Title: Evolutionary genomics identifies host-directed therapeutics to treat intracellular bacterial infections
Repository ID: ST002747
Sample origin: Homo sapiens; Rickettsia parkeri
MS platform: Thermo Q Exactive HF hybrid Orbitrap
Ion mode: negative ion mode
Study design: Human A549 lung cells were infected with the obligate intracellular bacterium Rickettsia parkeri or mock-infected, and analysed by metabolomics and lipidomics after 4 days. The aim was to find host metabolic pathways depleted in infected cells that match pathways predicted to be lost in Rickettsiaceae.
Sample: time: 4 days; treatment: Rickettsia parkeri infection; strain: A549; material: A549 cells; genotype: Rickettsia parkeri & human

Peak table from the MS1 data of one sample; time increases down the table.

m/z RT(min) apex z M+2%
286.9339 9.14 1.1e5 - -
134.8650 9.15 8.1e5 - -
136.8630 9.15 3.0e5 - -
452.1678 9.15 1.7e5 - -
205.0829 9.17 3.6e5 - -
225.0187 9.17 3.3e5 - -
90.9875 9.17 2.7e5 - -
421.0659 9.17 2.1e5 - -
373.2093 9.17 1.6e5 - -
287.0497 9.18 8.1e5 1 -
456.0665 9.18 4.5e5 1 -
251.9890 9.18 3.5e5 - -
231.9546 9.18 3.0e5 - -
200.0176 9.18 2.8e5 - -
321.9947 9.18 2.7e5 - -
302.0282 9.18 2.3e5 - -
416.9642 9.18 1.2e5 - -
478.0479 9.18 1.2e5 - -
479.0934 9.18 1.1e5 - -
190.0357 9.18 1.0e5 - -
427.0048 9.18 1.0e5 - -
111.0085 9.18 9.9e4 - -
138.9801 9.18 9.4e4 - -
89.0244 9.19 1.1e6 - -
259.0224 9.19 6.2e5 1 -
115.0036 9.19 4.7e5 - -
272.9582 9.19 3.0e5 - -
318.9871 9.19 2.6e5 - -
114.0196 9.19 2.2e5 - -
265.0678 9.19 2.0e5 - -
384.0314 9.19 1.8e5 - -
304.0439 9.19 1.1e5 - -
362.0496 9.19 8.9e5 1 -
161.0567 9.19 4.2e5 - -
315.0964 9.19 4.1e5 - -
201.0170 9.19 2.9e5 - -
211.0011 9.19 1.5e5 - -
133.0274 9.19 1.5e5 - -
236.0234 9.19 1.2e5 - -
230.0070 9.20 1.0e6 - -
154.0274 9.20 3.8e5 - -
413.0729 9.20 3.7e5 - -
459.0310 9.20 3.0e5 - -
510.0552 9.20 1.5e5 - -
511.0505 9.20 1.1e5 - -
152.0022 9.20 1.1e5 - -
274.1045 9.20 1.0e5 - -
91.0071 9.20 9.7e4 - -
411.1306 9.21 1.8e5 - -
356.9995 9.21 1.1e5 - -
91.0004 9.21 9.7e4 - -
424.9659 9.21 7.1e5 - -
362.9290 9.21 4.7e5 - -
561.0787 9.21 1.8e5 - -
122.9851 9.21 1.6e5 - -
463.1021 9.21 1.5e5 - -
244.1665 9.21 1.5e5 - -
404.0533 9.22 1.3e5 - -
242.8997 9.22 1.2e5 - -
757.0319 9.22 9.5e4 - -
671.9442 9.23 7.5e5 - -
253.1304 9.23 1.2e5 - -
293.0167 9.23 5.5e5 - -
769.9205 9.23 4.6e5 - -
195.9505 9.23 3.8e5 - -
80.9632 9.23 3.3e5 - -
91.0193 9.23 2.8e5 - -
189.0515 9.23 2.8e5 - -
275.0888 9.23 2.4e5 - -
198.9177 9.23 2.2e5 - -
62.9638 9.23 2.1e5 - -
867.8974 9.23 1.9e5 - -
134.9432 9.23 1.9e5 - -
776.3647 9.23 1.7e5 - -
97.7257 9.23 1.7e5 - -
129.0557 9.23 1.5e5 - -
143.0063 9.23 1.0e5 - -
96.7008 9.24 2.5e5 - -
97.2392 9.24 2.4e5 - -
195.7163 9.24 1.2e5 - -
194.1812 9.25 1.4e5 - -
840.3093 9.25 1.3e5 - -
79.9667 9.25 1.3e5 - -
158.9252 9.26 1.0e6 - -
347.0398 9.26 4.8e5 - -
73.2326 9.26 3.7e5 - -
132.9462 9.26 3.5e5 - -
445.0167 9.26 3.0e5 - -
684.8318 9.26 5.2e5 - -
73.2313 9.26 4.9e5 - -
209.0237 9.26 4.2e5 - -
444.8198 9.26 2.5e5 - -
542.7968 9.26 2.3e5 - -
825.3539 9.26 2.2e5 - -
346.8426 9.26 2.1e5 - -
294.8711 9.27 2.7e5 - -
233.0777 9.27 2.2e5 - -
512.8233 9.27 1.7e5 - -
261.0381 9.27 1.6e5 - -
782.8080 9.28 2.2e5 - -
